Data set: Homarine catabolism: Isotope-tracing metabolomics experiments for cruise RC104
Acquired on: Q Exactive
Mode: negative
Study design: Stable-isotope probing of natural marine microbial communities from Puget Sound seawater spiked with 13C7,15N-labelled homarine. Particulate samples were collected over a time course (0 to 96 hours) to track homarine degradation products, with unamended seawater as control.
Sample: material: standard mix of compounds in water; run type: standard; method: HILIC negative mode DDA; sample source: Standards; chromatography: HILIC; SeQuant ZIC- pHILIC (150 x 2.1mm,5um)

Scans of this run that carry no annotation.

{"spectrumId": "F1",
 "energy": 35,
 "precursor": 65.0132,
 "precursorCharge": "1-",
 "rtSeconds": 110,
 "peakList": [[64.0054, 26], [64.9513, 36], [64.9691, 9], [65.0133, 999]]}

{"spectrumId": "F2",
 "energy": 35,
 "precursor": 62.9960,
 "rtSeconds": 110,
 "peakList": [[60.9919, 5], [62.9962, 999]]}

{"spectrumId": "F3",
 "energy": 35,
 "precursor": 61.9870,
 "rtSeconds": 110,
 "peakList": [[61.9872, 999], [61.9952, 264]]}

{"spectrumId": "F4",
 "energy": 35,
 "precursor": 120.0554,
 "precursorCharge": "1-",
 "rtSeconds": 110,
 "peakList": [[52.0677, 19], [61.9871, 43], [65.0133, 27], [65.9972, 40], [79.0289, 54], [83.0486, 24], [88.0405, 21], [93.0446, 25], [120.0556, 999]]}

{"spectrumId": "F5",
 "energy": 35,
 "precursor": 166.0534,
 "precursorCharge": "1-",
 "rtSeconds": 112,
 "peakList": [[79.9562, 482], [80.9640, 41], [166.0536, 999]]}

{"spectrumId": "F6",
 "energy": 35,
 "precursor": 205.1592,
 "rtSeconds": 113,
 "peakList": [[56.9946, 49], [58.9949, 29], [63.9435, 319], [64.9513, 844], [93.0698, 220], [127.0576, 328], [139.0755, 43], [159.0477, 45], [166.0536, 26], [171.0478, 810], [205.1593, 999]]}

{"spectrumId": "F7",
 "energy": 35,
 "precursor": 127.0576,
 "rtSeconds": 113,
 "peakList": [[52.9086, 45], [61.0142, 41], [91.1071, 39], [98.0185, 183], [127.0577, 999]]}

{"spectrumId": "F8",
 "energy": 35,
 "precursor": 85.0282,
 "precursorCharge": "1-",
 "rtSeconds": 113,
 "peakList": [[57.0334, 72], [65.0812, 42], [74.0024, 50], [74.1086, 47], [80.8943, 43], [85.0283, 999]]}

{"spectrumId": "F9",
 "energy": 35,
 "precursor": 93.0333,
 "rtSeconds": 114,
 "peakList": [[65.0134, 7], [65.0385, 19], [65.9973, 5], [73.0103, 11], [93.0334, 999]]}

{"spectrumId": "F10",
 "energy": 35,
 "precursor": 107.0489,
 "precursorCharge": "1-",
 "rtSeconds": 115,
 "peakList": [[65.0133, 47], [107.0491, 999]]}

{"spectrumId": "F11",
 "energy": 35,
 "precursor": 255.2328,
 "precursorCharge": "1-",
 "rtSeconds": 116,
 "peakList": [[255.2329, 999]]}

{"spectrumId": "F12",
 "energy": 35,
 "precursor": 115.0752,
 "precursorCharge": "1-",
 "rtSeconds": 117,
 "peakList": [[57.9895, 5], [71.0126, 13], [71.0489, 11], [73.0395, 9], [97.9299, 9], [115.0753, 999]]}

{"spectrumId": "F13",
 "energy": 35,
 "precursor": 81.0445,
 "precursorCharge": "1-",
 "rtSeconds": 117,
 "peakList": [[64.0180, 51], [65.0133, 195], [81.0446, 999]]}

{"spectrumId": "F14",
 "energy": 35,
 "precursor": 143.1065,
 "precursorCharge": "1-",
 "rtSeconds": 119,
 "peakList": [[74.0552, 23], [76.9900, 54], [99.9245, 85], [116.0246, 28], [127.9964, 24], [143.1068, 999]]}

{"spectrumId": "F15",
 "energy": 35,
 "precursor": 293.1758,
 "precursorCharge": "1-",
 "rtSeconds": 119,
 "peakList": [[61.9871, 38], [71.0127, 97], [96.9590, 28], [136.0881, 21], [192.1151, 36], [193.1591, 28], [220.1465, 427], [220.8708, 49], [221.1544, 999], [236.1053, 712], [293.1780, 260]]}

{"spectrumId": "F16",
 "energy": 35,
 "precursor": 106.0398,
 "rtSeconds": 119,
 "peakList": [[64.0181, 105], [65.0133, 136], [79.0291, 6], [106.0399, 999]]}

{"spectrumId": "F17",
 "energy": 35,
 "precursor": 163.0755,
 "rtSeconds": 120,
 "peakList": [[56.9946, 338], [59.0126, 15], [61.9871, 13], [65.0133, 11], [66.0085, 13], [80.0106, 8], [82.0399, 30], [91.0542, 19], [95.0602, 7], [117.0698, 25], [118.9917, 7], [119.0855, 7], [120.0441, 17], [120.0555, 9], [121.0509, 80], [122.9665, 161], [136.0506, 14], [140.9772, 90], [145.0653, 9], [163.0756, 999]]}

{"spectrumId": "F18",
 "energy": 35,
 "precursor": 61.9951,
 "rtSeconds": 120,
 "peakList": [[61.9872, 999], [61.9952, 279]]}

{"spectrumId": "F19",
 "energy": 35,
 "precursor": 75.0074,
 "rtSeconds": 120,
 "peakList": [[58.4738, 32], [59.5394, 33], [59.9662, 176], [70.5248, 33], [75.0076, 999]]}

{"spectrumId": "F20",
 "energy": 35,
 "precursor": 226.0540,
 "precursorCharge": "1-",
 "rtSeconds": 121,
 "peakList": [[57.0334, 998], [61.9871, 151], [63.9614, 30], [67.0456, 34], [70.0431, 31], [72.9437, 32], [73.1011, 35], [92.0493, 77], [141.0006, 272], [156.0116, 999], [166.0536, 36], [208.1704, 38], [226.0540, 658]]}

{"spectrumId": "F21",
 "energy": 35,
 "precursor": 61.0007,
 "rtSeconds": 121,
 "peakList": [[60.9919, 999]]}

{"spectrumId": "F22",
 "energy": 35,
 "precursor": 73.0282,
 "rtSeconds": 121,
 "peakList": [[67.0573, 5], [73.0283, 999]]}

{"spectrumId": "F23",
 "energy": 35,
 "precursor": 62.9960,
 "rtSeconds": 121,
 "peakList": [[62.9962, 999]]}

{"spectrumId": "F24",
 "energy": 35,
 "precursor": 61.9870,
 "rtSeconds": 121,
 "peakList": [[61.9872, 999], [61.9952, 291]]}

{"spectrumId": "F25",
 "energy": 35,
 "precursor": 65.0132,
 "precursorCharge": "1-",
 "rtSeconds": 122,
 "peakList": [[64.0055, 23], [64.9514, 47], [65.0133, 999], [65.0384, 7]]}

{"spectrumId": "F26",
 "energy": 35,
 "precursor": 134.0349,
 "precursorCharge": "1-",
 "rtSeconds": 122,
 "peakList": [[55.9394, 132], [65.0133, 343], [100.0242, 171], [107.0240, 551], [107.0353, 249], [134.0350, 999]]}

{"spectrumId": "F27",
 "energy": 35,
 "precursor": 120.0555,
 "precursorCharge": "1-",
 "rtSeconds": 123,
 "peakList": [[61.9872, 38], [65.0133, 28], [76.9026, 22], [77.0631, 25], [79.0290, 41], [93.0332, 24], [108.0830, 20], [120.0556, 999]]}

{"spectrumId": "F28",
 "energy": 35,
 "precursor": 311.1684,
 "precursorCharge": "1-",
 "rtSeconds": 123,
 "peakList": [[56.9946, 43], [80.0631, 11], [87.9310, 8], [130.8338, 8], [166.0536, 26], [174.1407, 8], [183.0116, 185], [184.0193, 24], [188.9388, 150], [204.9128, 77], [206.9496, 60], [228.7737, 8], [250.9397, 22], [269.0609, 8], [295.9443, 8], [302.0338, 12], [311.1690, 999]]}

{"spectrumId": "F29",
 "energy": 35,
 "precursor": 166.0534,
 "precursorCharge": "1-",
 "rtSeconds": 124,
 "peakList": [[79.9562, 462], [80.9640, 39], [166.0536, 999]]}

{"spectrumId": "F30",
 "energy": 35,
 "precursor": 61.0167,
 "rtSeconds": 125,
 "peakList": [[60.9919, 999]]}

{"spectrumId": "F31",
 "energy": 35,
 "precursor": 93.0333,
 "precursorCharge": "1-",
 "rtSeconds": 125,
 "peakList": [[65.0385, 19], [93.0334, 999]]}

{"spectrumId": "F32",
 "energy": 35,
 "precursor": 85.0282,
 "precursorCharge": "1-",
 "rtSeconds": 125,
 "peakList": [[55.0177, 77], [57.0334, 89], [58.0286, 40], [85.0283, 999]]}

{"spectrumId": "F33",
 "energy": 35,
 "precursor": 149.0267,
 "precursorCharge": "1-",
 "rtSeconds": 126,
 "peakList": [[57.9744, 292], [58.9683, 253], [62.0355, 281], [80.9839, 300], [101.0233, 320], [149.0268, 999]]}

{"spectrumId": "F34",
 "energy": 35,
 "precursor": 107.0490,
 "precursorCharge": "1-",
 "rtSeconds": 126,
 "peakList": [[65.0133, 69], [107.0491, 999]]}

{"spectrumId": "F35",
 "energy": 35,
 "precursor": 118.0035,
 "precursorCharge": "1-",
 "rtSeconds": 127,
 "peakList": [[60.9981, 123], [62.0568, 105], [64.0181, 284], [66.0453, 109], [86.0693, 111], [87.9591, 133], [95.0556, 108], [100.9248, 467], [118.0037, 999]]}

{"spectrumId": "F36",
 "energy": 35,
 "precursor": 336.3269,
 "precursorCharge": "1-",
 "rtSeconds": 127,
 "peakList": [[58.0286, 36], [60.9518, 12], [139.8377, 14], [219.2244, 35], [219.2369, 32], [249.0390, 16], [275.3310, 14], [336.3275, 999]]}

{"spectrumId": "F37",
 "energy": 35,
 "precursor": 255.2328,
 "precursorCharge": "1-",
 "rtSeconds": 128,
 "peakList": [[255.2329, 999]]}

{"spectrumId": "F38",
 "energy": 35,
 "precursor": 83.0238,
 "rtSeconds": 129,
 "peakList": [[55.0177, 19], [56.0004, 7], [68.0004, 6], [81.0335, 8], [83.0239, 999]]}

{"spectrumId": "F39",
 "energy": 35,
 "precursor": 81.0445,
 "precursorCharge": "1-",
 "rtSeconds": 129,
 "peakList": [[64.0181, 62], [65.0133, 187], [81.0446, 999]]}

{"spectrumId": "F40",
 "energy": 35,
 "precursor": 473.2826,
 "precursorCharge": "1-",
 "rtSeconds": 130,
 "peakList": [[58.8996, 7], [61.8878, 7], [75.9798, 6], [108.8528, 6], [119.9763, 6], [205.1594, 71], [414.1325, 7], [457.2521, 50], [473.2831, 999]]}

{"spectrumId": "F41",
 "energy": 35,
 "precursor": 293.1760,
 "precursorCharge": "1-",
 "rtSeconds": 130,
 "peakList": [[61.9871, 50], [71.0126, 85], [96.9588, 37], [146.9649, 29], [163.0367, 21], [177.0919, 24], [192.1146, 68], [193.1592, 41], [220.1465, 444], [220.8720, 51], [221.1543, 999], [235.1333, 22], [236.1052, 931], [293.1773, 311]]}

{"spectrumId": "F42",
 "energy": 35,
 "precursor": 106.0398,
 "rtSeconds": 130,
 "peakList": [[64.0181, 96], [65.0133, 156], [106.0399, 999]]}

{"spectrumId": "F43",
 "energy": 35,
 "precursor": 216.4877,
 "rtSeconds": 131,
 "peakList": [[57.0334, 46], [58.0614, 24], [66.9649, 37], [68.9691, 26], [77.9592, 22], [83.0127, 29], [85.0283, 27], [88.0608, 25], [99.0075, 229], [101.0232, 999], [103.0389, 44], [144.0081, 56]]}

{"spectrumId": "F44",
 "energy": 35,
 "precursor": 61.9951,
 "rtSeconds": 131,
 "peakList": [[61.9872, 999], [61.9952, 289]]}

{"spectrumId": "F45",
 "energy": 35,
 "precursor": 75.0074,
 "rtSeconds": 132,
 "peakList": [[50.2575, 32], [53.3827, 38], [59.4824, 35], [59.9661, 230], [61.8351, 34], [71.9486, 35], [73.0765, 41], [73.1193, 35], [73.1582, 31], [75.0075, 999]]}

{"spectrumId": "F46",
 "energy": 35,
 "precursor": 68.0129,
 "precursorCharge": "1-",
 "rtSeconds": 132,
 "peakList": [[50.0024, 298], [65.9973, 35], [68.0130, 999]]}

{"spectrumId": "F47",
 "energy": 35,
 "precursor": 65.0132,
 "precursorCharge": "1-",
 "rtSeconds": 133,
 "peakList": [[64.0055, 26], [64.9513, 12], [64.9690, 8], [65.0133, 999], [65.0385, 10]]}

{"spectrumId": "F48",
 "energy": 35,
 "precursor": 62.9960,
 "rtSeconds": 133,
 "peakList": [[62.9961, 999]]}

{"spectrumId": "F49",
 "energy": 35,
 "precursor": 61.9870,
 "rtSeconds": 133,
 "peakList": [[61.9872, 999], [61.9952, 297]]}

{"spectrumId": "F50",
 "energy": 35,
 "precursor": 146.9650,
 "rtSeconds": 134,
 "peakList": [[52.7535, 36], [54.1749, 39], [61.9871, 557], [63.2646, 35], [71.0128, 52], [77.5433, 46], [79.2714, 42], [99.0076, 999], [124.4249, 47], [128.4866, 52], [129.6593, 46]]}

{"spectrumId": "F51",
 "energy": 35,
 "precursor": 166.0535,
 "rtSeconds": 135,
 "peakList": [[79.9561, 460], [80.9640, 37], [166.0536, 999]]}
